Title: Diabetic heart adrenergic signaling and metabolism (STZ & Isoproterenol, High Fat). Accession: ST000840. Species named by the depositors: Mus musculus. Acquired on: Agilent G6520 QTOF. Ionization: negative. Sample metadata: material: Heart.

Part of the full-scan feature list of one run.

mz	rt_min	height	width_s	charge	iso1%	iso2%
238.982	19.09	7.8e2	13	-	-	-
195.032	19.09	7.1e2	13	-	-	-
489.042	19.11	1.4e3	8	-	-	-
290.933	19.11	1.3e3	7	-	-	-
476.332	19.11	1.1e3	10	-	-	-
464.917	19.11	1.0e3	5	-	-	-
418.234	19.11	7.1e2	8	-	-	-
173.077	19.11	6.9e2	118	-	-	-
453.017	19.12	1.2e3	6	-	-	-
978.141	19.12	8.0e2	8	-	-	-
388.969	19.14	1.3e3	16	-	-	-
318.978	19.14	1.3e3	12	-	-	-
176.901	19.14	1.2e3	9	-	-	-
264.039	19.14	1.1e3	9	-	-	-
250.984	19.14	9.6e2	25	-	-	-
525.077	19.14	8.3e2	7	-	-	-
344.986	19.14	7.9e2	8	-	-	-
103.005	19.16	1.4e3	15	-	-	-
168.989	19.16	1.3e3	9	-	-	-
579.071	19.16	1.3e3	7	-	-	-
462.279	19.16	1.2e3	8	-	-	-
190.974	19.16	1.1e3	10	-	-	-
571.041	19.16	1.1e3	8	-	-	-
310.991	19.16	9.5e2	19	-	-	-
160.963	19.16	8.2e2	16	-	-	-
1066.155	19.16	8.1e2	9	-	-	-
300.979	19.16	8.0e2	8	-	-	-
188.982	19.16	7.9e2	12	-	-	-
174.060	19.16	7.6e2	27	-	-	-
374.996	19.16	7.2e2	11	-	-	-
528.055	19.17	1.6e3	12	-	-	-
255.090	19.17	1.4e3	12	-	-	-
571.047	19.17	1.0e3	7	-	-	-
864.092	19.17	9.6e2	12	-	-	-
367.013	19.19	1.5e3	9	-	-	-
255.234	19.19	8.4e2	26	-	-	-
211.079	19.20	1.0e3	86	-	-	-
473.286	19.20	9.0e2	6	-	-	-
145.015	19.22	1.1e3	9	-	-	-
73.031	19.22	7.0e2	5	-	-	-
274.054	19.24	8.5e2	13	-	-	-
418.241	19.24	7.0e2	13	-	-	-
673.361	19.24	6.9e2	78	-	-	-
364.237	19.25	1.2e3	17	-	-	-
475.294	19.25	7.0e2	9	-	-	-
450.315	19.27	1.3e3	22	-	-	-
356.994	19.27	9.8e2	13	-	-	-
311.907	19.27	8.4e2	13	-	-	-
278.155	19.27	8.3e2	48	-	-	-
490.301	19.27	6.9e2	8	-	-	-
387.002	19.29	1.3e3	8	-	-	-
136.893	19.29	7.5e2	28	-	-	-
515.286	19.29	6.9e2	17	-	-	-
1159.991	19.30	7.3e2	201	-	-	-
603.967	19.30	7.1e2	7	-	-	-
216.910	19.32	1.3e3	8	-	-	-
195.907	19.32	1.2e3	26	-	-	-
348.909	19.34	1.2e3	8	-	-	-
432.268	19.34	8.6e2	30	-	-	-
273.883	19.34	7.7e2	12	-	-	-
505.279	19.35	1.1e3	21	-	-	-
274.889	19.37	1.6e3	9	-	-	-
309.101	19.37	1.1e3	19	-	-	-
462.274	19.39	1.5e3	62	-	-	-
275.109	19.39	8.5e2	23	-	-	-
116.963	19.40	1.3e3	22	-	-	-
476.331	19.40	1.1e3	15	-	-	-
330.917	19.40	7.1e2	4	-	-	-
390.255	19.42	1.5e3	140	-	-	-
255.237	19.42	9.2e2	7	-	-	-
504.306	19.44	1.1e3	38	-	-	-
327.026	19.44	1.0e3	9	-	-	-
367.923	19.44	8.5e2	11	-	-	-
177.041	19.44	7.8e2	5	-	-	-
235.924	19.44	7.8e2	14	-	-	-
192.960	19.44	7.3e2	9	-	-	-
348.916	19.45	1.4e3	10	-	-	-
477.270	19.45	1.0e3	23	-	-	-
269.943	19.45	8.9e2	7	-	-	-
195.034	19.45	7.2e2	44	-	-	-
197.959	19.47	1.4e3	14	-	-	-
444.903	19.47	1.0e3	11	-	-	-
938.995	19.47	8.2e2	74	-	-	-
88.989	19.47	8.1e2	6	-	-	-
450.315	19.49	1.2e3	24	-	-	-
199.956	19.49	7.5e2	8	-	-	-
515.284	19.50	1.1e3	16	-	-	-
490.286	19.50	9.8e2	16	-	-	-
530.321	19.50	9.0e2	34	-	-	-
476.335	19.52	1.3e3	54	-	-	-
133.012	19.52	7.4e2	14	-	-	-
423.276	19.54	1.2e3	45	-	-	-
491.270	19.54	9.9e2	22	-	-	-
339.035	19.54	9.3e2	64	-	-	-
250.981	19.54	8.5e2	27	-	-	-
479.267	19.54	8.1e2	17	-	-	-
274.055	19.55	1.2e3	40	-	-	-
499.278	19.55	7.8e2	18	-	-	-
346.882	19.55	7.6e2	14	-	-	-
446.250	19.55	7.1e2	20	-	-	-
